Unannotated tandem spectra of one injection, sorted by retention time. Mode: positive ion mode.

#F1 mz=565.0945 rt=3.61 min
top, >70%	315.043,325.027
high, 30-70%	279.022,297.033,501.080
mid, 10-30%	114.953,130.984,148.995,188.972,262.991,281.006,299.014,316.043,326.030,343.036,502.078
low, <10%	132.965,150.974,167.005,205.001,206.983,224.992,246.963,264.976,280.023,298.034,317.030,327.027,353.042,371.053,445.072,503.074

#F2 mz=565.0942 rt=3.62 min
top, >70%	325.028
high, 30-70%	130.985,279.022,297.033,315.044,501.078
mid, 10-30%	148.994,188.971,262.992,281.003,299.018,316.039,326.031,343.036,502.079
low, <10%	114.952,132.964,206.982,246.958,264.974,280.020,298.033,317.027,327.025,344.039,371.055,503.077

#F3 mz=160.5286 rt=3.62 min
top, >70%	158.026
mid, 10-30%	75.027,114.951,133.013,140.014,149.022,151.022
low, <10%	93.035,132.965,148.968,150.976,159.016

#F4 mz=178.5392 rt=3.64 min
top, >70%	158.025,167.033
high, 30-70%	130.985
mid, 10-30%	75.027,91.056,113.002,114.954,132.964,133.014,135.082,141.006,148.971,148.996,149.023,149.042,151.022,167.001
low, <10%	75.070,88.015,123.075,134.098,135.058,137.133,140.019,147.067,148.054,148.091,151.129,162.090,170.957,174.916,176.980

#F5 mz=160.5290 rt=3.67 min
top, >70%	158.026
mid, 10-30%	75.026,132.964,149.025,159.024
low, <10%	93.034,118.066,128.968,130.983,133.016,140.013,150.008,150.976,151.025

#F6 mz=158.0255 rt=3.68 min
top, >70%	158.026
high, 30-70%	75.027
mid, 10-30%	85.060,114.951,115.964,117.059,130.981,132.965,149.044,150.974,151.027
low, <10%	77.023,100.026,112.953,129.954,139.005,149.018,153.954

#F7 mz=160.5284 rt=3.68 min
top, >70%	158.026
mid, 10-30%	75.023,114.953,149.021,159.026
low, <10%	91.058,132.966,133.013,141.011,146.980,148.995,151.023

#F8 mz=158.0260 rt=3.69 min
top, >70%	158.026
mid, 10-30%	75.027,97.062,102.089,114.956,128.953,150.022,151.027,155.051
low, <10%	82.073,99.047,99.079,111.042,111.082,113.073,113.940,118.070,132.963,134.060,139.113,146.962,148.982,152.029

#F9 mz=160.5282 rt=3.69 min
top, >70%	158.026
mid, 10-30%	75.026,114.952,132.963,133.015,148.997,149.020,159.015
low, <10%	76.027,105.036,126.972,134.102,140.013,144.946,150.013,150.035,150.972,151.023

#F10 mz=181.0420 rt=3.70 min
top, >70%	158.025,167.030
mid, 10-30%	75.026,114.954,149.020,159.025
low, <10%	130.983,132.964,140.014,149.043,151.025,167.057,168.028,169.034,170.036

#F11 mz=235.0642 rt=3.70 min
top, >70%	225.043
high, 30-70%	207.032
mid, 10-30%	196.978,226.040,227.024,228.021,230.013
low, <10%	95.081,108.046,134.015,147.083,150.093,159.120,173.046,175.989,178.962,178.996,179.073,193.016,194.995,195.119,200.002,209.018,210.988,211.946,212.977,223.041,224.034,224.996,227.049

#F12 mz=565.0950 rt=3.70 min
top, >70%	325.028
high, 30-70%	262.989,297.032,315.045
mid, 10-30%	114.953,130.983,148.995,279.022,326.026,343.039,501.079,563.380
low, <10%	115.008,132.965,132.987,158.979,188.973,190.965,205.004,206.982,224.995,264.972,280.023,281.005,283.002,298.036,299.015,316.045,317.025,318.021,319.037,338.058,371.057,372.042,502.081,503.085

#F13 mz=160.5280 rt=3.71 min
top, >70%	158.026
mid, 10-30%	75.026,140.017,149.021,159.020
low, <10%	93.036,132.964,133.015,149.051

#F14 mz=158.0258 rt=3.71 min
top, >70%	158.029
high, 30-70%	75.026
mid, 10-30%	86.063,86.095,91.054,97.068,99.042,114.955,115.001,116.952,126.064,133.013,139.054,140.013,143.006
low, <10%	150.975

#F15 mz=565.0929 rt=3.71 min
top, >70%	325.027
high, 30-70%	114.954,130.985,279.020,297.033,315.043,316.044,501.072,563.375
mid, 10-30%	115.085,115.955,148.995,161.138,167.006,188.970,224.994,243.001,262.988,281.009,281.035,298.034,299.015,317.021,326.025,343.036,427.061,501.124,502.079,503.066
low, <10%	143.070,219.103,280.028,309.200,327.027,339.057,520.090

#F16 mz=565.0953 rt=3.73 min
top, >70%	279.023,315.040,325.030,563.379
high, 30-70%	114.955,206.980,297.032
mid, 10-30%	101.061,124.082,130.982,132.962,136.070,148.996,165.051,188.969,205.006,246.956,262.984,279.119,281.005,281.999,282.983,283.004,299.008,299.036,301.988,317.046,326.025,339.053,340.058,341.058,343.036,405.139,501.087,503.072,506.083

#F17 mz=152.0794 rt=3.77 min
top, >70%	129.065
high, 30-70%	82.027,111.053,120.057,123.085,138.070,147.027
mid, 10-30%	91.035,92.025,95.087,96.026,97.991,106.994,108.038,110.009,111.118,113.018,117.001,118.055,122.091,126.037,133.040,138.025,139.978,140.061,142.078,149.052,150.077

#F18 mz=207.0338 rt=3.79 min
top, >70%	191.003,207.033
mid, 10-30%	151.026,178.963,192.004
low, <10%	105.072,118.998,133.013,137.007,143.084,160.954,162.971,163.054,164.981,176.983,178.091,180.981,188.115,189.024,192.938,192.996,196.972,196.989,198.972

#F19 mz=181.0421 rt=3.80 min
top, >70%	158.025,167.031
mid, 10-30%	75.027,149.023,151.023,159.025,168.031
low, <10%	76.027,91.060,114.952,130.986,132.963,133.016,140.014,149.044,156.142,160.022,169.037

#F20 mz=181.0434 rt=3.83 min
top, >70%	158.024,167.031
high, 30-70%	114.954,130.983,149.021
mid, 10-30%	75.026,91.055,132.962,132.990,133.015,148.995,149.045,151.023,159.026,168.030
low, <10%	93.039,97.968,119.062,152.059,155.979,158.095,158.203,159.204,161.205,162.091,170.034

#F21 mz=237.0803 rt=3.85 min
top, >70%	193.018,211.029,237.081
high, 30-70%	191.000,209.012,212.030,225.043,227.023,228.026
mid, 10-30%	133.013,194.018,207.034,226.047
low, <10%	85.026,100.084,116.976,125.059,129.101,131.008,151.079,155.848,161.138,178.057,182.976,190.078,192.003,193.105,194.991,205.038,208.006,213.026,219.175,221.043,221.108,222.057,224.932

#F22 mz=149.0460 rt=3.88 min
top, >70%	149.043
mid, 10-30%	77.940,88.081,101.987,120.083,133.020,133.962,135.074,144.984
low, <10%	75.026,92.892,107.085,130.981,131.999,132.966,134.040

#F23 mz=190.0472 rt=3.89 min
top, >70%	132.963,159.016,169.035
high, 30-70%	114.950,168.021
mid, 10-30%	75.028,122.998,123.980,131.037,133.074,135.009,141.004,144.909,149.045,150.009,160.009,161.004,166.011,167.033,167.055,168.056,170.960,172.940,177.025

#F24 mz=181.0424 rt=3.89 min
top, >70%	168.021
high, 30-70%	158.026,159.016,167.031
mid, 10-30%	75.025,91.058,114.954,132.964,149.025,169.017,176.037
low, <10%	97.969,130.983,131.999,133.015,140.014,141.999,144.906,150.008,150.977,151.023,153.143,159.969,167.006,170.964

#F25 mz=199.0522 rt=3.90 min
top, >70%	168.019,188.972
high, 30-70%	190.953
mid, 10-30%	114.955,132.001,132.963,150.999,158.027,159.018,167.033,174.920,176.034,192.930,199.053
low, <10%	76.928,93.068,123.084,128.964,141.004,144.910,146.993,149.021,150.000,150.978,156.980,157.100,168.101,168.983,169.008,170.960,177.025,190.047,190.980,190.999

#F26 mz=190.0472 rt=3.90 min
top, >70%	150.973,168.025
high, 30-70%	132.965,133.013,149.044,168.054,169.018,176.035,179.037,188.044
mid, 10-30%	92.055,105.078,111.078,113.025,118.026,127.008,129.026,131.071,137.014,148.997,150.013,160.004,160.956,166.014,167.031,168.985,180.032,186.995

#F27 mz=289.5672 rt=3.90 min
top, >70%	225.044
high, 30-70%	109.106,114.954,130.984,132.001,167.031,190.982,192.035,195.143,206.995,216.027,224.994,225.083,227.029,253.025,253.224,260.060,262.985,264.049,270.283,277.347,278.061,279.057,284.196
mid, 10-30%	83.062,129.088,162.090,179.039,205.123,226.975,246.071,247.904,254.020,261.032,266.976,281.028

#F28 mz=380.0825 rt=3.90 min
top, >70%	269.053,270.050
high, 30-70%	252.036,253.022,254.015,260.049,261.040,262.031,278.059
mid, 10-30%	75.025,91.059,114.953,158.028,167.035,188.971,205.001,206.985,208.034,209.011,224.028,224.993,225.046,233.038,243.004,245.995,251.051,255.002,262.991,263.027,271.030,279.063,299.013,322.958,377.005,378.227
low, <10%	149.029

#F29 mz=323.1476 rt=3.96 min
top, >70%	323.147
high, 30-70%	315.044
mid, 10-30%	130.985,149.002,188.975,297.030,317.017
low, <10%	101.040,112.088,116.986,133.055,163.072,170.067,175.105,180.109,187.062,193.073,195.024,215.099,220.056,243.964,246.959,251.126,256.150,262.027,262.111,263.055,269.014,274.145,279.018,280.999,283.194,299.060,316.006,317.094,321.211

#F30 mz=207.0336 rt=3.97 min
top, >70%	191.001,207.033
high, 30-70%	84.960
mid, 10-30%	114.953,118.998,133.011,144.004,151.029,162.006,175.026,192.004,192.979
low, <10%	91.058,101.949,125.985,128.057,132.962,133.972,145.102,148.996,157.017,158.026,162.967,164.953,165.061,169.042,176.983,178.966,179.974,181.975,189.023,189.077,190.023,197.051,197.082,203.064

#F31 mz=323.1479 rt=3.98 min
top, >70%	323.149
high, 30-70%	114.953,130.985,315.047,316.043
mid, 10-30%	96.995,111.044,117.068,123.120,128.964,133.090,140.988,148.998,150.977,153.986,163.075,173.019,174.919,188.977,193.088,209.080,217.116,224.992,225.042,235.164,251.116,261.101,262.999,270.023,279.020,281.001,281.170,297.031,299.019,306.966,318.037

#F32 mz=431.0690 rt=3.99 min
top, >70%	344.980,429.282
high, 30-70%	91.058,326.968,345.978,415.040,416.037
mid, 10-30%	79.053,138.026,225.041,263.059,296.921,314.929,327.973,328.966,346.978,347.975,413.159,417.034
low, <10%	88.990,92.055,109.065,123.040,145.014,155.069,197.052,207.029,247.168,267.154,276.013,279.888,299.113,301.104,316.919,397.239,429.209

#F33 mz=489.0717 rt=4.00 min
top, >70%	489.077
mid, 10-30%	486.118,487.111
low, <10%	110.073,113.061,123.042,135.119,169.019,198.105,209.082,237.104,239.068,239.116,240.095,246.176,247.100,263.055,284.960,297.031,299.223,301.993,316.936,324.965,325.010,337.050,344.190,345.013,350.942,382.153,417.035,417.124,420.977,429.213,447.477,448.029,486.230

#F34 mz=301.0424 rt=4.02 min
top, >70%	285.011
high, 30-70%	267.000,268.981,286.012
mid, 10-30%	113.061,178.964,192.982,214.987,225.042,250.966,269.980,278.976,283.033,287.014,299.059
low, <10%	84.961,123.079,139.967,179.038,179.904,198.972,210.993,222.937,223.064,230.013,230.983,237.953,240.946,241.949,243.017,254.960,268.007,268.139,270.973,283.099,284.028

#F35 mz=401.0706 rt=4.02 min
top, >70%	401.071
mid, 10-30%	329.153
low, <10%	83.061,93.072,97.068,111.005,116.071,117.060,123.042,130.981,149.133,155.002,155.076,161.999,169.087,181.088,186.054,187.026,187.998,206.981,210.981,215.098,227.177,232.830,233.089,270.113,289.095,299.067,307.149,344.147,349.984,355.210,379.013,380.106,399.151,399.248

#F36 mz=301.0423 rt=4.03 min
top, >70%	285.012
mid, 10-30%	135.054,143.093,145.051,159.119,167.040,178.962,192.981,207.010,210.010,214.986,222.938,240.949,250.972,251.970,257.077,267.017,268.973,269.984,270.980,286.013,287.010,290.053
low, <10%	96.924,97.065,109.102,166.083,179.964,194.096,195.110,199.041,206.106,211.890,223.130,232.937,237.986

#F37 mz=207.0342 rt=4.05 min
top, >70%	207.035
high, 30-70%	84.959,191.002
mid, 10-30%	133.017,151.025,152.065,162.967,164.983,182.988,189.026,192.003,196.973
low, <10%	91.053,112.966,117.015,125.138,125.989,128.012,146.124,147.119,152.023,152.963,155.156,162.937,163.964,175.978,180.978,182.926,188.974,189.073,189.975,191.066,193.987,198.997,203.028,204.115

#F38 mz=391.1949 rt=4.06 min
top, >70%	391.194
mid, 10-30%	223.065,225.044,359.169,374.192
low, <10%	130.984,147.079,149.098,167.055,177.038,191.001,195.094,203.003,207.034,209.019,211.080,224.068,227.021,227.075,252.000,255.133,259.118,282.062,297.033,299.072,301.061,303.109,304.109,315.048,318.128,319.130,335.127,335.157,355.069,389.193,389.215

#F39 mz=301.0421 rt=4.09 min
top, >70%	268.980,285.009
high, 30-70%	250.968
mid, 10-30%	178.964,222.937,240.949,267.002,268.001,269.980,270.979,278.975,286.009,287.009
low, <10%	97.064,179.967,180.951,192.979,196.974,197.975,206.996,207.993,209.000,212.971,214.988,229.040,242.949,243.019,248.988,251.966,252.970,283.031,294.967

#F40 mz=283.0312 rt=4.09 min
top, >70%	268.979
high, 30-70%	178.964,250.973,266.997,269.981
mid, 10-30%	179.965,196.981,206.999,223.938,225.014,240.957,278.976,281.136
low, <10%	97.031,97.067,109.099,134.995,164.945,179.173,186.039,191.002,191.970,203.019,205.022,207.042,210.990,218.063,222.936,223.118,229.000,240.051,240.980,247.052,248.936,252.968,265.068

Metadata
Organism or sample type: Eggerthella lenta
Instrument: maXis
Preparation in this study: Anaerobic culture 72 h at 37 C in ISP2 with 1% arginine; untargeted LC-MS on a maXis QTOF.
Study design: Thirty isolates of Eggerthella lenta and a few related species were grown for 72 h in ISP2 medium with 1% arginine under anaerobic conditions. Each isolate was analysed in triplicate by untargeted LC-MS, with blanks included. The design compares metabolite profiles across strains.
Strain: CC86D54
Time: 72 h
Method: maXis
Setting: anaerobic, 37 C
Medium: ISP2 with 1% arginine
Dataset: UCSF E lenta cultures of 30 isolates
